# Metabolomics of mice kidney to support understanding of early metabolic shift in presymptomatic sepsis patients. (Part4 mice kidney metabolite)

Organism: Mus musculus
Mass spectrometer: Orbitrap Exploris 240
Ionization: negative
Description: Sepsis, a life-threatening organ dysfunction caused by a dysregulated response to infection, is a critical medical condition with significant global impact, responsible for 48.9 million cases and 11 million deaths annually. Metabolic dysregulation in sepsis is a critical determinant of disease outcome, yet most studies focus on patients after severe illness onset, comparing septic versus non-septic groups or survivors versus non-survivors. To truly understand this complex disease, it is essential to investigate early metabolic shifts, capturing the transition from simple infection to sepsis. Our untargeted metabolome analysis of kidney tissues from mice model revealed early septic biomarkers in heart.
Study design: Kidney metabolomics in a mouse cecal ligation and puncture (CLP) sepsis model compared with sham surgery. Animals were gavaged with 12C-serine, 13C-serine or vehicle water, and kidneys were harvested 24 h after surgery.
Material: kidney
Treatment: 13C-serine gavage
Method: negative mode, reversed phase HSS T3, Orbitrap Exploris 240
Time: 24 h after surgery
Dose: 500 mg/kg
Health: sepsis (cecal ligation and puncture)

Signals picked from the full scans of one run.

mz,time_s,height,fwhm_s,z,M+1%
378.203,426,1.7e5,3,-,-
470.249,426,1.1e5,7,1,22
227.093,427,3.1e5,3,-,-
261.134,427,2.9e5,3,-,-
702.347,427,1.2e5,3,-,-
271.166,427,1.1e5,3,-,-
776.893,427,1.0e5,3,2,98
497.256,428,1.2e5,3,-,-
541.283,428,3.9e5,3,1,24
619.296,428,3.9e5,3,1,39
505.303,428,2.9e5,3,-,-
568.298,428,2.5e5,3,-,-
556.335,428,1.8e5,3,-,-
688.389,428,1.8e5,3,-,-
529.803,428,1.7e5,2,-,-
518.335,428,1.3e5,3,-,-
564.287,428,1.2e5,3,-,-
724.367,428,1.1e5,3,-,-
473.298,428,1.0e5,5,-,-
440.219,428,9.9e4,3,-,-
843.903,428,8.8e4,3,2,122
352.853,429,2.1e5,3,-,-
627.299,429,1.7e5,3,-,-
443.288,429,1.6e5,4,-,-
233.930,429,1.5e5,3,-,-
143.935,429,1.4e5,4,-,-
546.341,429,1.4e5,5,-,-
207.931,429,1.0e5,3,-,-
89.024,430,4.9e5,29,1,5
513.306,430,2.2e5,3,-,-
408.191,430,2.1e5,3,-,-
435.210,430,2.0e5,2,-,-
559.312,430,1.4e5,3,-,-
576.302,430,1.3e5,3,-,-
431.197,430,1.1e5,3,-,-
330.182,430,1.0e5,3,-,-
69.594,430,3.9e5,2,-,-
885.567,430,3.0e5,3,-,-
725.420,430,1.8e5,3,-,-
498.330,430,1.5e5,3,-,-
520.278,430,1.2e5,2,-,-
908.458,430,1.1e5,3,1,50
624.329,430,9.9e4,3,-,-
376.224,431,6.3e5,3,1,22
644.297,431,4.3e5,3,1,45
388.245,431,3.2e5,3,1,18
676.334,431,1.7e5,4,-,-
490.217,431,1.5e5,3,-,-
328.188,431,1.1e5,3,-,-
658.275,431,1.0e5,3,-,-
781.909,431,9.1e4,3,-,-
239.092,432,3.7e5,3,1,16
342.240,432,3.1e5,3,1,21
613.339,432,1.8e5,3,-,-
441.308,432,1.6e5,3,-,-
504.260,432,9.3e4,3,-,-
456.233,432,9.3e4,3,-,-
514.288,432,9.0e4,3,-,-
527.270,432,3.4e5,3,1,31
721.357,432,3.3e5,3,1,52
459.283,432,2.6e5,3,1,21
789.344,432,2.5e5,3,1,43
449.254,432,2.3e5,3,-,-
413.277,432,1.8e5,5,1,29
476.272,432,1.8e5,3,-,-
727.332,432,1.7e5,3,-,-
602.248,432,1.7e5,3,-,-
738.347,432,1.7e5,3,1,46
524.232,432,1.6e5,3,-,-
711.328,432,1.6e5,3,1,34
551.251,432,1.3e5,3,-,-
649.316,432,1.2e5,3,-,-
734.335,432,1.0e5,3,-,-
529.250,433,3.6e5,3,-,-
451.233,433,2.7e5,3,-,-
415.256,433,2.5e5,3,-,-
461.261,433,1.7e5,3,1,24
478.253,433,1.5e5,2,-,-
488.255,433,1.4e5,3,1,30
173.082,434,1.3e5,3,-,-
543.266,434,1.1e5,3,-,-
386.230,434,1.1e5,5,-,-
774.420,434,9.8e4,3,1,54
429.272,434,9.7e4,3,-,-
431.251,434,9.1e4,3,-,-
406.198,434,3.1e5,3,1,24
167.108,434,9.0e4,3,-,-
575.270,434,8.9e4,3,-,-
597.326,435,5.1e5,3,1,30
619.310,435,3.1e5,3,-,-
211.098,435,3.0e5,5,1,13
609.281,435,2.4e5,3,-,-
185.082,435,1.9e5,3,-,-
573.304,435,1.8e5,3,-,-
687.297,435,1.7e5,3,-,-
360.239,435,1.5e5,3,-,-
636.300,435,1.3e5,3,-,-
183.005,435,1.1e5,3,-,-
390.240,436,3.3e5,4,1,20
484.153,436,2.7e5,3,-,-
935.489,436,1.6e5,3,1,48
761.383,436,1.6e5,3,1,42
687.376,436,1.5e5,3,-,-
645.363,436,1.4e5,2,-,-
249.032,436,1.2e5,3,-,-
635.335,436,1.1e5,4,1,45
243.124,436,1.1e5,4,-,-
713.350,436,9.4e4,3,-,-
704.366,436,9.0e4,3,-,-
309.963,436,7.0e5,3,1,15
299.935,436,2.6e5,3,-,-
372.214,436,2.3e5,3,1,17
247.963,436,9.8e4,2,-,-
301.932,436,9.5e4,3,-,-
471.283,437,2.1e5,3,-,-
759.404,437,1.9e5,3,-,-
803.916,437,9.4e4,3,2,94
572.367,437,9.4e4,4,1,35
526.361,437,8.9e4,4,-,-
241.039,438,3.6e5,3,-,-
339.956,438,2.5e5,3,-,-
125.097,438,1.7e5,3,-,-
224.027,438,1.3e5,3,-,-
571.297,438,1.2e5,3,1,19
503.309,438,1.2e5,3,-,-
225.025,438,1.0e5,3,-,-
457.303,438,9.2e4,4,1,21
353.014,438,9.2e4,3,-,-
696.394,439,1.4e5,3,-,-
487.314,440,2.8e5,3,-,-
555.302,440,2.4e5,3,-,-
477.286,440,2.1e5,3,-,-
503.252,440,1.7e5,3,-,-
441.308,440,1.5e5,3,-,-
348.051,440,1.2e5,3,-,-
504.304,440,1.1e5,3,-,-
392.232,440,4.0e5,3,1,17
470.249,440,2.3e5,3,1,23
419.251,440,9.2e4,3,-,-
734.410,441,1.9e5,3,1,41
717.394,441,1.5e5,3,1,60
529.802,441,1.2e5,3,-,-
332.183,442,1.8e5,3,-,-
286.177,442,9.6e4,3,-,-
656.295,442,2.7e5,3,-,-
214.145,442,2.3e5,3,-,-
542.302,442,2.2e5,3,-,-
605.298,442,2.0e5,3,1,34
415.954,442,1.8e5,3,-,-
578.279,442,1.7e5,3,-,-
834.441,442,1.6e5,3,-,-
225.008,442,1.1e5,9,-,-
601.285,442,1.0e5,3,-,-
361.209,443,7.0e5,3,1,17
298.214,443,6.3e5,3,1,16
334.190,443,4.4e5,3,-,-
253.192,443,4.1e5,3,-,-
236.096,443,3.2e5,3,-,-
336.187,443,1.3e5,3,-,-
588.307,443,1.0e5,3,-,-
102.934,444,1.1e5,6,-,-
255.062,444,9.8e4,3,-,-
371.255,444,8.9e4,4,-,-
69.493,444,5.8e5,3,-,-
74.605,444,4.3e5,3,-,-
757.381,444,4.1e5,3,1,42
241.039,444,2.8e5,3,-,-
82.159,444,2.7e5,3,-,-
73.491,444,2.6e5,3,-,-
69.605,444,1.9e5,3,-,-
771.359,444,1.9e5,3,1,40
241.073,444,1.1e5,3,-,-
224.028,444,1.1e5,3,-,-
203.087,444,1.0e5,3,-,-
82.271,444,9.6e4,3,-,-
73.602,444,9.3e4,2,-,-
287.198,445,2.6e5,3,-,-
76.493,445,2.1e5,3,-,-
385.961,445,2.1e5,3,1,20
185.082,445,1.7e5,3,-,-
715.462,445,1.1e5,3,-,-
76.047,445,1.1e5,3,-,-
609.398,445,9.3e4,3,-,-
554.393,446,4.6e5,3,1,30
309.101,446,4.2e5,3,1,12
300.026,448,4.4e5,3,-,-
415.954,448,3.7e5,3,1,33
431.030,448,3.0e5,3,1,25
301.023,448,3.0e5,3,1,16
353.013,448,1.1e5,3,-,-
416.277,448,1.1e5,4,1,28
720.382,448,1.5e5,3,2,77
471.283,448,9.7e4,3,-,-
518.320,449,6.4e5,3,1,28
386.230,449,2.4e5,3,1,15
514.307,449,2.2e5,3,1,33
500.223,449,1.1e5,3,-,-
647.345,450,4.9e5,3,1,30
201.113,450,4.5e5,6,1,10
637.316,450,4.2e5,3,1,32
715.332,450,3.4e5,3,1,40
664.335,450,2.8e5,3,1,31
165.979,450,1.9e5,3,-,-
660.322,450,1.4e5,3,-,-
241.039,451,2.5e5,3,-,-
287.044,451,1.2e5,3,-,-
385.961,451,9.4e4,3,-,-
435.958,452,1.1e5,3,-,-
655.368,452,1.6e5,3,1,32
701.373,452,1.3e5,3,1,42
404.186,453,4.7e5,3,1,17
518.179,453,1.2e5,3,-,-
185.118,453,1.1e5,3,-,-
420.214,453,8.7e4,3,-,-
916.519,454,3.9e5,3,1,49
228.160,454,3.5e5,3,-,-
870.513,454,3.3e5,3,1,48
906.490,454,1.6e5,3,1,49
933.508,454,1.1e5,3,-,-
515.345,454,9.2e4,3,1,27
417.213,455,1.1e5,4,1,25
250.976,455,1.8e5,3,-,-
134.987,455,1.2e5,3,-,-
152.035,455,1.0e5,3,-,-
345.155,456,1.2e5,3,1,19
309.101,457,5.1e5,3,1,11
125.873,458,1.5e5,9,-,-
291.070,459,5.0e5,3,-,-
221.082,459,9.2e4,3,-,-
627.391,460,4.8e5,3,1,37
299.198,461,4.8e5,3,-,-
431.229,461,3.1e5,3,1,20
215.129,462,4.5e5,3,1,12
373.045,462,2.4e5,5,1,31
329.085,462,1.3e5,3,-,-
125.873,463,3.0e5,6,-,-
199.134,463,2.3e5,3,-,-
387.099,463,2.1e5,3,-,-
317.037,463,1.7e5,3,-,-
363.042,463,1.6e5,3,-,-
173.118,463,1.2e5,4,-,-
431.030,463,1.1e5,2,-,-
298.047,464,2.9e5,3,-,-
299.044,464,1.8e5,3,-,-
315.058,464,1.8e5,3,-,-
223.028,464,1.6e5,3,-,-
281.027,464,1.6e5,3,-,-
429.051,464,9.9e4,5,-,-
426.968,465,1.6e5,3,-,-
459.980,467,1.6e5,3,-,-
253.145,467,1.4e5,3,-,-
125.873,468,4.2e5,4,-,-
197.963,468,1.1e5,80,-,-
193.087,469,1.1e5,3,-,-
381.987,470,6.2e5,3,1,17
532.039,470,5.1e5,3,1,48
451.970,470,3.2e5,3,1,26
363.925,470,3.1e5,3,1,15
321.982,470,2.7e5,3,1,28
355.029,470,2.6e5,3,-,-
371.958,470,2.4e5,3,-,-
370.003,470,2.0e5,3,-,-
239.060,470,1.7e5,3,-,-
484.915,470,1.7e5,3,-,-
427.989,470,1.7e5,3,-,-
447.980,470,1.6e5,3,-,-
386.931,470,1.5e5,3,-,-
338.984,470,1.3e5,3,-,-
400.972,470,1.2e5,3,-,-
223.028,470,1.2e5,4,-,-
377.947,470,1.1e5,3,-,-
328.955,470,1.1e5,3,-,-
229.144,471,1.3e5,3,-,-
618.763,473,1.6e5,71,-,-
476.776,473,1.3e5,76,-,-
315.182,474,1.1e5,3,-,-
488.238,475,3.8e5,3,1,22
420.251,475,1.5e5,3,-,-
462.878,475,1.1e5,78,-,-
133.907,475,9.0e4,9,-,-
443.949,476,2.5e5,3,-,-
428.070,479,1.8e5,3,-,-
438.098,479,1.7e5,3,-,-
407.169,479,1.4e5,3,-,-
239.067,479,1.1e5,5,-,-
435.206,480,1.0e5,3,-,-
239.129,481,2.9e5,3,1,21
195.139,481,9.5e4,3,-,-
331.249,482,2.7e5,3,-,-
473.996,482,1.5e5,7,1,27
248.887,483,1.1e5,67,-,-
429.988,483,4.5e5,3,1,22
419.959,483,3.0e5,3,1,24
401.993,483,1.4e5,3,-,-
416.008,483,1.1e5,3,-,-
243.160,484,1.8e5,3,-,-
435.206,485,9.8e4,3,-,-
660.168,486,2.2e5,4,1,35
601.323,486,1.2e5,3,1,37
390.044,486,2.6e5,3,-,-
344.038,486,1.1e5,3,-,-
380.015,487,2.4e5,3,-,-
299.150,487,1.9e5,3,-,-
334.010,487,1.4e5,3,-,-
227.165,487,1.3e5,3,-,-
489.954,487,1.2e5,3,-,-
316.948,487,1.2e5,77,-,-
346.054,488,1.3e5,4,-,-
336.025,488,1.1e5,3,-,-
411.305,488,2.0e5,3,-,-
443.949,488,1.3e5,3,-,-
328.904,491,8.7e4,74,-,-
177.957,492,6.9e5,58,-,-
119.908,492,3.3e5,57,-,-
412.192,492,1.1e5,34,-,-
143.935,492,1.3e5,57,-,-
620.763,492,9.3e4,71,-,-
792.689,492,8.9e4,63,-,-
258.916,494,3.7e5,78,-,-
194.082,494,3.1e5,3,-,-
396.891,495,9.3e4,77,-,-
524.849,496,9.6e4,65,-,-
378.918,496,1.1e5,69,-,-
310.931,496,1.1e5,62,-,-
226.966,496,8.8e4,70,-,-
470.979,497,4.6e5,3,1,31
326.903,497,3.8e5,83,-,-
456.006,497,3.0e5,3,1,38
525.988,497,2.2e5,3,1,30
242.944,497,2.1e5,64,-,-
132.868,497,1.9e5,48,-,-
444.022,497,1.7e5,3,1,36
193.877,497,1.7e5,62,-,-
437.944,497,1.7e5,3,-,-
429.048,497,1.2e5,3,-,-
451.966,497,1.2e5,3,-,-
172.868,497,1.2e5,63,-,-
502.008,497,1.1e5,3,-,-
445.977,497,1.1e5,3,-,-
439.940,497,9.6e4,3,-,-
460.950,497,9.4e4,3,-,-
521.999,497,8.9e4,3,-,-
474.992,497,8.7e4,3,-,-
394.890,498,4.3e5,80,-,-
180.900,498,4.0e5,70,-,-
320.886,499,2.6e5,63,1,9
223.901,501,9.6e4,11,-,-
142.914,502,3.5e5,57,-,-
101.941,502,3.4e5,63,-,-
157.900,502,2.3e5,50,-,-
219.863,502,1.3e5,50,-,-
234.924,502,3.7e5,57,-,-
213.915,502,3.4e5,57,-,-
205.840,502,2.8e5,49,-,-
228.846,502,1.5e5,45,-,-
252.916,502,1.4e5,40,-,-
129.867,502,1.3e5,50,-,-
180.973,503,3.8e5,69,-,-
243.890,503,1.6e5,56,-,-
303.913,503,1.1e5,56,-,-
334.864,504,1.1e5,66,-,-
137.899,505,6.1e5,57,-,-
343.260,505,2.7e5,3,1,25
236.929,505,1.0e5,57,-,-
328.213,506,2.0e5,3,-,-
472.834,507,4.0e5,76,-,-
149.887,507,1.6e5,57,-,-
534.804,507,1.2e5,64,-,-
159.916,507,1.2e5,63,-,-
540.821,508,1.9e5,71,-,-
239.067,509,3.9e5,3,-,-
253.919,509,1.6e5,57,-,-
123.878,509,8.8e4,40,-,-
216.864,510,9.1e4,38,-,-
333.135,510,2.4e5,3,-,-
350.125,510,1.6e5,3,-,-
214.867,510,1.4e5,38,-,-
201.889,511,3.6e5,55,-,-
456.861,511,1.4e5,54,-,-
401.123,511,1.3e5,3,-,-
517.968,512,4.0e5,3,1,38
507.939,512,1.7e5,3,-,-
226.892,512,1.5e5,43,-,-
150.877,512,1.3e5,48,-,-
474.834,512,1.2e5,76,-,-
521.774,512,1.1e5,80,-,-
238.937,513,9.6e4,40,-,-
326.830,513,2.5e5,66,-,-
170.871,513,1.6e5,62,-,-
365.140,513,1.5e5,8,1,24
289.934,515,1.7e5,57,-,-
153.900,515,9.5e4,57,-,-
169.925,515,2.0e5,57,-,-
340.854,515,9.6e4,84,-,-
224.896,516,4.4e5,50,-,-
148.879,516,3.5e5,52,-,-
203.886,516,2.2e5,49,-,-
458.001,516,1.3e5,3,-,-
91.912,516,1.2e5,48,-,-
307.856,517,2.2e5,66,-,-
